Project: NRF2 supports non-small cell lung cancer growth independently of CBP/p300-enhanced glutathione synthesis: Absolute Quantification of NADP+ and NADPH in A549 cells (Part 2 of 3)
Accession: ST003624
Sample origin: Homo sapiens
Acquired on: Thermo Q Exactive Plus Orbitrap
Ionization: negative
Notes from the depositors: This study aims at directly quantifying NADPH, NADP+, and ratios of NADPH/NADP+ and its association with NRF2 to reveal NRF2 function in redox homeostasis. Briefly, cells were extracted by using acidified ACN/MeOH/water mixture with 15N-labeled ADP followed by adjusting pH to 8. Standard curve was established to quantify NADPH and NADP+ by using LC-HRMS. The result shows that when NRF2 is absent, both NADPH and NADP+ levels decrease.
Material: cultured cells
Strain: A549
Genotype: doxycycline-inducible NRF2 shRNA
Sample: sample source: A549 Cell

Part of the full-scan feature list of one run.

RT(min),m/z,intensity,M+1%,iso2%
0.24,60.017,3.4e6,-,-
0.32,60.017,3.0e6,-,-
0.32,61.988,5.1e6,-,-
0.32,142.020,2.7e6,-,-
0.33,60.017,3.2e6,-,-
0.34,154.948,5.5e6,-,-
0.37,61.988,5.5e6,-,-
0.37,157.124,2.3e6,-,-
0.40,65.015,3.5e6,-,-
0.40,410.222,1.1e7,21,31
0.40,437.240,4.0e6,23,-
0.41,186.114,1.7e7,9,1
0.41,60.017,5.2e6,-,-
0.41,157.124,4.0e6,10,-
0.41,785.475,2.5e6,46,31
0.42,154.948,4.5e6,-,-
0.42,240.059,3.7e6,12,6
0.42,172.958,3.0e6,-,-
0.42,65.015,2.9e6,-,-
0.42,223.028,4.3e7,2,12
0.42,239.060,2.8e7,2,9
0.42,299.006,1.3e7,9,2
0.42,224.028,5.6e6,8,6
0.42,156.057,3.9e6,-,-
0.42,749.498,2.0e6,49,12
0.43,420.251,3.3e7,22,3
0.43,374.245,2.6e8,23,2
0.43,434.266,8.3e7,24,4
0.44,381.009,7.5e6,-,-
0.44,60.017,4.9e6,3,-
0.45,141.011,3.8e6,-,-
0.45,60.017,5.5e6,2,-
0.46,156.057,5.9e6,-,-
0.47,134.048,2.1e6,-,-
0.47,60.017,5.2e6,-,-
0.48,259.166,6.6e6,13,-
0.48,329.086,5.2e6,18,5
0.48,156.057,7.1e6,-,-
0.48,200.119,6.6e6,12,-
0.48,214.135,4.7e6,-,-
0.49,175.043,9.3e6,6,3
0.49,134.048,6.7e6,5,-
0.49,356.104,6.3e6,14,4
0.50,390.240,5.3e6,22,-
0.50,134.048,4.1e6,8,-
0.51,124.002,2.4e6,-,-
0.52,328.985,2.1e6,11,-
0.52,222.098,1.6e7,10,-
0.52,282.120,2.8e6,11,-
0.53,345.016,1.5e7,-,-
0.53,263.013,1.1e7,-,-
0.53,492.991,9.2e6,-,-
0.53,410.988,7.6e6,12,-
0.53,427.019,1.4e7,12,-
0.53,574.994,1.4e7,14,-
0.53,656.997,1.3e7,-,-
0.53,509.022,1.2e7,14,-
0.53,463.013,7.2e6,14,-
0.53,60.017,6.6e6,-,-
0.53,130.088,4.4e6,-,-
0.53,545.016,4.2e6,-,-
0.53,591.025,3.4e6,-,-
0.53,99.007,2.5e6,-,-
0.54,61.018,2.5e6,-,-
0.55,143.021,8.6e6,-,-
0.55,615.995,3.8e6,-,-
0.55,850.025,2.1e6,-,-
0.56,329.085,6.9e7,18,4
0.56,537.017,1.8e7,-,-
0.56,61.228,1.0e7,-,-
0.56,70.340,4.0e6,-,-
0.56,411.089,3.6e6,16,-
0.56,61.227,2.2e6,-,-
0.56,283.264,7.4e6,19,-
0.56,768.021,3.9e6,19,-
0.57,141.017,1.0e9,0,-
0.57,305.023,4.4e8,9,2
0.57,387.026,3.7e8,11,2
0.57,223.020,3.3e8,-,-
0.57,469.029,2.9e8,13,3
0.57,551.033,1.9e8,14,4
0.57,633.036,9.2e7,18,4
0.57,715.039,4.8e7,20,5
0.57,373.011,2.5e7,11,-
0.57,130.088,1.6e7,7,-
0.57,797.042,1.5e7,20,5
0.57,212.091,1.3e7,9,-
0.57,619.020,9.8e6,17,-
0.57,458.100,6.7e6,13,-
0.57,821.004,6.7e6,22,-
0.57,376.097,5.7e6,16,-
0.57,879.045,5.5e6,24,8
0.57,294.094,4.9e6,16,-
0.57,727.020,4.7e6,46,-
0.57,540.104,4.0e6,18,-
0.57,809.023,3.3e6,-,-
0.57,645.017,3.2e6,43,-
0.57,622.107,2.3e6,26,-
0.57,658.001,2.3e6,-,-
0.57,838.044,2.2e6,57,-
0.57,291.008,2.8e7,8,2
0.57,455.014,2.3e7,14,4
0.57,686.018,4.3e6,45,-
0.57,756.040,2.7e6,47,-
0.58,61.018,2.2e6,-,-
0.59,181.072,1.5e7,-,-
0.59,255.233,9.2e6,18,-
0.59,701.023,6.5e6,-,-
0.59,627.019,3.0e6,-,-
0.59,538.020,2.6e6,-,-
0.59,337.236,2.5e6,20,-
0.59,142.020,4.6e7,-,-
0.59,224.023,2.2e7,17,-
0.59,141.023,7.1e6,-,-
0.59,124.002,4.7e6,4,-
0.59,321.080,2.3e6,15,-
0.60,739.000,9.8e6,20,-
0.60,697.999,3.2e6,44,-
0.60,783.026,2.2e6,-,-
0.60,130.088,8.2e6,-,-
0.61,223.009,2.0e6,-,-
0.61,141.012,7.1e6,4,-
0.61,305.009,2.5e6,-,-
0.62,143.021,7.9e6,5,-
0.62,141.022,4.3e6,-,-
0.62,61.018,2.7e6,-,-
0.62,88.041,1.9e6,-,-
0.63,239.077,1.9e7,-,-
0.63,179.056,9.6e6,7,-
0.63,164.072,3.8e6,11,-
0.63,246.075,2.8e6,17,-
0.63,442.069,4.1e6,12,-
0.63,278.062,3.0e6,11,-
0.63,360.066,3.0e6,-,-
0.63,524.072,2.4e6,20,-
0.64,196.059,6.2e6,9,-
0.64,61.018,2.5e6,-,-
0.64,181.010,1.2e7,-,-
0.64,114.056,7.7e6,5,3
0.64,212.054,4.4e6,7,-
0.64,294.057,1.9e6,-,-
0.65,130.051,5.6e6,6,-
0.65,209.004,1.2e7,-,-
0.65,170.044,7.3e6,6,-
0.65,416.053,4.2e6,12,-
0.65,334.050,3.2e6,13,-
0.65,498.057,2.9e6,15,-
0.66,60.017,6.7e6,-,-
0.66,88.041,4.3e6,-,-
0.66,252.047,2.5e6,-,-
0.67,124.008,3.1e6,-,-
0.67,731.012,2.5e6,17,10
0.67,401.266,2.3e6,25,-
0.67,567.007,8.3e6,15,10
0.67,248.973,7.4e6,-,-
0.67,649.010,5.0e6,18,10
0.67,528.366,1.9e6,33,-
0.68,485.004,1.3e7,15,7
0.68,391.071,6.9e6,11,-
0.68,473.074,5.0e6,19,-
0.68,555.078,2.6e6,18,-
0.68,249.047,2.0e6,-,-
0.68,227.065,3.1e7,7,1
0.68,320.997,2.8e7,8,6
0.68,403.000,1.9e7,11,6
0.68,238.994,1.3e7,6,-
0.68,309.068,1.0e7,9,-
0.68,388.985,2.8e6,-,-
0.68,470.988,2.6e6,13,6
0.68,418.974,2.2e6,11,12
0.68,552.991,2.2e6,-,-
0.68,336.971,2.2e6,11,16
0.68,167.044,2.2e6,-,-
0.68,500.978,2.0e6,12,25
0.68,442.993,2.0e6,12,-
0.69,145.062,3.6e7,6,1
0.69,306.982,2.7e6,9,8
0.69,255.108,2.6e6,10,-
0.70,127.002,3.1e7,4,-
0.70,173.105,4.0e6,8,-
0.70,158.989,2.9e6,-,-
0.70,190.016,2.6e6,-,-
0.70,360.990,2.3e6,9,-
0.70,278.987,2.2e6,-,-
0.71,217.003,4.0e7,7,1
0.71,206.011,1.2e7,4,4
0.71,288.014,3.3e6,6,6
0.71,357.240,3.2e6,18,-
0.71,175.043,5.7e6,-,-
0.71,79.958,2.8e6,-,-
0.71,61.018,2.7e6,-,-
0.72,141.012,4.2e6,-,-
0.72,65.015,2.9e6,-,-
0.72,141.012,3.9e6,-,-
0.73,511.329,2.0e6,31,-
0.74,175.043,1.0e7,-,-
0.74,61.018,2.7e6,-,-
0.75,213.050,5.5e6,5,-
0.75,131.047,5.8e6,-,-
0.76,124.008,5.6e7,2,5
